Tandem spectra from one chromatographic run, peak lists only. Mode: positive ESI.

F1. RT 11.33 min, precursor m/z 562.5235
158.963: 23; 226.951: 100; 304.197: 7; 333.333: 6;
349.829: 6; 459.372: 6; 503.410: 6; 527.271: 7;
559.368: 5; 560.507: 5

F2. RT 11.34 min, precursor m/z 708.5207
226.951: 66; 283.260: 39; 546.390: 37; 551.321: 43;
556.513: 100; 607.400: 38; 663.455: 50; 665.442: 52;
667.494: 60; 706.629: 71

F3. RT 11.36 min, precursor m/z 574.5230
185.140: 17; 226.948: 22; 283.276: 14; 349.248: 16;
362.940: 15; 363.288: 14; 371.285: 14; 435.033: 17;
481.160: 15; 574.515: 100

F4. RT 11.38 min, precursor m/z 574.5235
213.099: 100; 213.163: 72; 256.966: 96; 261.024: 79;
307.221: 95; 434.891: 84; 455.479: 86; 461.224: 81;
495.342: 78; 571.550: 81

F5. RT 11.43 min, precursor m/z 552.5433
195.094: 24; 216.919: 26; 226.953: 25; 235.092: 22;
261.005: 24; 264.265: 100; 265.280: 43; 268.293: 23;
365.216: 22; 482.264: 21

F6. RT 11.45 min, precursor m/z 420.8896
68.099: 88; 218.919: 77; 226.947: 100; 226.967: 64;
228.137: 85; 249.176: 65; 307.148: 64; 322.138: 70;
418.386: 96; 419.234: 87

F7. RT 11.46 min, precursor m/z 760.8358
120.969: 43; 144.018: 49; 184.078: 72; 218.942: 44;
226.952: 100; 312.318: 39; 362.925: 99; 388.289: 44;
430.910: 66; 758.575: 42

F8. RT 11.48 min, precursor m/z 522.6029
137.056: 16; 161.092: 16; 176.101: 15; 220.948: 16;
350.238: 16; 364.290: 15; 381.189: 14; 406.174: 15;
516.186: 15; 522.596: 100

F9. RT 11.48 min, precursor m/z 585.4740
158.960: 58; 226.949: 62; 244.922: 63; 305.203: 65;
311.307: 67; 345.231: 59; 545.275: 68; 582.353: 65;
583.385: 100; 583.895: 62

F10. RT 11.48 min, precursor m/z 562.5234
90.978: 16; 158.964: 29; 181.081: 13; 226.949: 100;
244.947: 14; 263.214: 14; 274.211: 15; 471.399: 13;
471.455: 14; 516.846: 16

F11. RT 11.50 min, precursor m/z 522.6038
121.107: 67; 202.863: 64; 221.070: 70; 227.195: 62;
235.133: 68; 272.965: 84; 315.067: 64; 351.181: 62;
463.294: 100; 490.816: 67

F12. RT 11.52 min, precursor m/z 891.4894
158.967: 11; 166.884: 8; 226.951: 100; 241.192: 7;
294.938: 13; 296.990: 7; 430.915: 7; 821.527: 13;
888.571: 7; 889.610: 12

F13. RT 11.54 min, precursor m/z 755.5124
158.964: 20; 226.954: 51; 325.062: 14; 619.304: 15;
619.527: 100; 620.531: 70; 620.627: 12; 621.535: 12;
753.565: 12; 753.630: 14

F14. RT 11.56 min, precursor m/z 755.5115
158.968: 12; 226.956: 22; 303.206: 12; 352.906: 18;
363.305: 13; 498.896: 15; 619.530: 100; 620.527: 37;
621.532: 19; 752.611: 20

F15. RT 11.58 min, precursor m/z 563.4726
72.904: 10; 90.978: 11; 122.982: 11; 158.963: 44;
207.109: 12; 226.952: 100; 362.983: 9; 549.273: 9;
561.318: 9; 561.348: 12

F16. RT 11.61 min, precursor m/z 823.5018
158.965: 41; 184.073: 44; 226.949: 100; 251.133: 19;
477.318: 29; 556.784: 18; 804.577: 36; 820.591: 27;
821.619: 22; 821.685: 19

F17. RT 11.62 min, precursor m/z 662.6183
140.965: 63; 226.957: 71; 352.890: 57; 364.921: 57;
396.215: 64; 405.297: 55; 492.545: 64; 599.493: 90;
630.885: 60; 660.523: 100

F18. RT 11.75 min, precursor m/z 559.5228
158.965: 19; 216.946: 9; 226.950: 20; 273.260: 9;
299.307: 9; 437.326: 10; 526.339: 11; 529.424: 11;
557.490: 16; 559.518: 100

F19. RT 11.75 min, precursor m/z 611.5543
107.968: 22; 158.968: 29; 226.950: 27; 270.983: 24;
298.908: 22; 329.184: 20; 477.281: 20; 499.494: 20;
609.325: 40; 611.548: 100

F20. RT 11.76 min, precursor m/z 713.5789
226.951: 100; 280.325: 31; 312.325: 35; 375.309: 38;
599.482: 40; 671.612: 34; 711.618: 38; 711.664: 32;
711.719: 49; 713.574: 84

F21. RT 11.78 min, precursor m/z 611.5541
158.965: 13; 171.119: 14; 200.954: 16; 226.179: 15;
284.298: 15; 337.025: 13; 337.050: 16; 339.215: 13;
379.928: 18; 611.547: 100

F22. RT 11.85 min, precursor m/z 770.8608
158.963: 15; 184.074: 11; 226.951: 100; 294.938: 15;
346.290: 9; 362.929: 53; 362.984: 8; 416.453: 8;
430.913: 46; 717.447: 8

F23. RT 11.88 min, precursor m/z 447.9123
116.993: 84; 128.951: 84; 132.986: 80; 158.964: 100;
179.107: 86; 188.988: 93; 197.125: 86; 224.088: 82;
270.983: 79; 445.260: 75

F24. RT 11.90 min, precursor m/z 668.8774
158.970: 25; 226.951: 100; 362.933: 49; 430.910: 31;
566.884: 24; 665.456: 58; 665.522: 32; 666.466: 47;
666.639: 55; 667.373: 28

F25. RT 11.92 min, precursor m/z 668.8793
226.949: 100; 362.949: 15; 430.911: 15; 475.687: 16;
665.464: 47; 665.520: 20; 666.461: 34; 666.638: 25;
666.692: 19; 667.314: 16

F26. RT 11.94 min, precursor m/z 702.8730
142.886: 3; 158.961: 9; 226.950: 100; 227.956: 13;
294.937: 10; 362.925: 33; 362.966: 4; 363.925: 4;
430.909: 11; 549.532: 4

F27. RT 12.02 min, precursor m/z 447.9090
130.161: 54; 158.968: 83; 174.931: 45; 178.983: 59;
188.981: 100; 193.157: 45; 259.023: 66; 380.184: 57;
387.212: 52; 391.168: 63

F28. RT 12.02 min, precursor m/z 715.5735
121.107: 42; 156.038: 40; 226.951: 100; 233.218: 78;
257.965: 38; 351.237: 40; 362.926: 37; 508.147: 38;
646.441: 43; 712.614: 48

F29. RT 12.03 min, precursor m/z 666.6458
149.140: 22; 226.952: 100; 275.191: 21; 283.267: 26;
362.925: 64; 430.914: 20; 451.237: 21; 523.472: 29;
601.960: 20; 666.636: 52

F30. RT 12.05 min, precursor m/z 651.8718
106.956: 43; 148.809: 49; 158.961: 41; 177.039: 33;
211.210: 35; 226.950: 100; 227.957: 33; 263.128: 37;
310.890: 38; 465.202: 37

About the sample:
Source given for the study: Bryozoan and Tunicates
MS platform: maXis
Study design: Extracts of bryozoan and tunicate invertebrates from a reef were profiled by UPLC-MS/MS for molecular networking.
Preparation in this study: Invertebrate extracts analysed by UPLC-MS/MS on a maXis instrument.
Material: invertebrate extract (bryozoan or tunicate)
Method: UPLC-MS/MS, maXis
Title: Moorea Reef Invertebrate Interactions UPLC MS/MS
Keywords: SILAC, Yeast
MassIVE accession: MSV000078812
